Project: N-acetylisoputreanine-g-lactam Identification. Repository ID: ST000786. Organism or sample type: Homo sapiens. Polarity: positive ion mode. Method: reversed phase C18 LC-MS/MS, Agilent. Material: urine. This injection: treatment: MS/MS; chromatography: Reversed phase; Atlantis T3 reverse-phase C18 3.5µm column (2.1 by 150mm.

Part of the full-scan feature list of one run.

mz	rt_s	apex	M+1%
149.098	1746	1.0e4	-
408.196	1747	2.4e4	-
463.203	1747	1.1e4	-
167.108	1747	2.3e4	15
420.202	1747	1.5e4	-
451.234	1747	1.1e4	-
201.146	1747	9.8e3	-
289.169	1748	4.3e4	23
251.136	1748	1.8e4	-
385.189	1748	1.1e4	-
219.159	1749	2.1e4	21
303.096	1749	1.5e4	-
243.153	1749	1.4e4	-
492.188	1749	3.1e4	-
183.138	1749	3.0e4	18
302.446	1749	2.9e4	-
253.152	1749	2.0e4	-
302.600	1749	1.1e4	-
227.134	1750	1.7e4	-
326.202	1750	1.5e4	-
191.140	1750	1.4e4	18
344.145	1750	1.2e4	-
213.148	1750	9.8e3	-
332.246	1752	2.8e4	-
209.128	1752	1.3e4	-
344.247	1754	5.1e4	-
321.210	1754	2.9e4	26
221.144	1754	2.8e4	15
388.170	1755	5.4e4	-
195.108	1755	4.6e4	14
483.156	1755	3.4e4	-
360.275	1755	2.7e4	-
463.105	1755	2.5e4	-
462.190	1755	1.9e4	-
273.172	1755	1.7e4	-
320.243	1755	1.2e4	-
431.189	1755	1.0e4	-
497.240	1755	1.1e4	-
190.118	1756	3.4e4	-
207.139	1756	2.3e4	12
